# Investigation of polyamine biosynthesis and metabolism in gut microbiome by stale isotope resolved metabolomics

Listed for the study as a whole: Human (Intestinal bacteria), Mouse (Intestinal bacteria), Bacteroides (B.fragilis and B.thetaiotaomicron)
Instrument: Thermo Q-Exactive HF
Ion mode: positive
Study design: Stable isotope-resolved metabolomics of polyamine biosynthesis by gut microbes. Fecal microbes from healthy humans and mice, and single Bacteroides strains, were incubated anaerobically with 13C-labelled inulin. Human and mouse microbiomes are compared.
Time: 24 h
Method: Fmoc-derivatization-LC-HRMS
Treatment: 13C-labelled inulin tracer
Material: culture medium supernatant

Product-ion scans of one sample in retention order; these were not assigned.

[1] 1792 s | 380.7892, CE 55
58.0857 896
58.9080 864
91.0426 991
153.9450 999

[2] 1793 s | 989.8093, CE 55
78.3742 701
86.1353 745
116.6504 889
261.1899 818
330.5869 787
401.5962 999
483.6566 902
787.3519 880

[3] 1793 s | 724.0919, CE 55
67.0453 638
98.1043 819
228.1088 793
356.2892 999
410.3268 769
522.1038 841

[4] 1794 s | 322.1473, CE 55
50.2605 825
59.8824 881
84.8354 903
85.3817 899
89.8163 883
96.4243 946
106.6716 999
118.9640 888
139.7947 898
177.5102 927

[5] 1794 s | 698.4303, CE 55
51.9010 658
62.0005 591
296.1190 837
306.0896 720
457.8926 999
491.4763 767

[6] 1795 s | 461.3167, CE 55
65.6637 800
79.1201 932
79.1959 812
87.0911 999
106.9334 887
111.2198 870
203.5188 941
209.7126 871
258.5231 855
391.6138 949

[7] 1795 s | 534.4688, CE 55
80.0744 779
162.1427 851
276.7732 998
324.7413 962
384.9132 999

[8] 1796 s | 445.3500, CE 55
54.0248 795
80.0348 893
96.9969 906
125.1294 999

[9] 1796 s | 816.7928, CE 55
73.7063 776
97.4576 999
102.2191 842
113.3560 959
133.2772 989
207.7503 805
238.1517 835
289.9221 868

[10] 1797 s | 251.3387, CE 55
55.0540 871
56.7034 770
57.5728 793
60.3671 791
66.5373 894
67.1638 999
85.5322 922
98.9311 970
98.9935 928

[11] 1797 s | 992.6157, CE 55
227.0961 831
476.7079 999
817.4019 891
866.7902 846

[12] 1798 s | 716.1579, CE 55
61.6857 792
146.2914 890
146.3266 845
164.8484 912
329.4895 999

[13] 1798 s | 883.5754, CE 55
91.9883 953
315.9212 804
401.1275 826
438.5050 887
546.6089 794
594.6556 999
824.4640 970

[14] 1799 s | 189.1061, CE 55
53.9456 870
63.9688 808
66.1128 885
71.3253 837
155.6620 999

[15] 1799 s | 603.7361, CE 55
50.8978 633
149.9994 999
215.1549 783
251.0745 871
384.8944 999
532.4980 954

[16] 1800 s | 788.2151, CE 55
61.3255 863
61.7305 707
62.8557 741
65.1227 660
79.0397 940
80.1439 999
80.2031 907
99.2803 877
264.1322 849
433.2262 996

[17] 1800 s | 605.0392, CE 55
52.0245 843
129.0908 961
156.9043 761
574.1079 999

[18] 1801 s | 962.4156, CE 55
79.9547 760
168.7975 905
174.9015 925
184.0242 736
250.7620 865
278.1515 997
454.4937 982
533.2591 979
931.6102 999

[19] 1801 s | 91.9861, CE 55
54.0243 754
56.0264 894
63.9338 876
69.4184 999
70.6526 906

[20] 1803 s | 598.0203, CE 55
53.0066 730
88.9273 761
98.9803 789
117.9637 759
337.1257 969
372.0699 999

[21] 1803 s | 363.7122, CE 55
56.7449 827
57.1184 720
62.6045 726
89.3753 785
94.4530 744
96.5940 804
140.6889 999
202.7388 823
210.0872 925

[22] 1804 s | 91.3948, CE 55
62.0215 845
67.0291 871
68.8780 924
77.9301 981
80.0071 999

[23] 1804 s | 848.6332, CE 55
69.8280 944
72.1539 876
136.1022 997
138.2564 999
177.0850 971
182.2913 896

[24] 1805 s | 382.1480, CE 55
65.1675 815
76.3976 889
79.8540 951
118.7626 869
133.1847 999
139.6111 814
159.1610 877
195.6426 892
225.6284 889
234.7550 815

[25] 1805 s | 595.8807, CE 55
50.5749 619
53.3056 774
62.7609 773
63.9514 855
80.8445 885
334.7180 877
521.9546 999

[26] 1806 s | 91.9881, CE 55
60.3124 785
68.7989 918
71.3929 833
75.8898 842
88.4214 999

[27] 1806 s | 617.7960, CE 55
95.9247 871
125.0475 932
144.9575 891
379.1395 999
434.3999 976

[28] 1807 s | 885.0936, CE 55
149.1041 810
263.8259 957
336.3177 999
400.8943 910

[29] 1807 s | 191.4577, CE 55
73.3546 999
76.0206 681
102.0941 919
111.7303 792
135.3311 793
135.3967 799
143.1361 856

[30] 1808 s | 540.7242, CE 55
54.2155 753
61.5390 839
73.7879 999
78.4987 742
87.7985 893
96.3820 878
128.9380 855
148.8553 845
160.7498 905
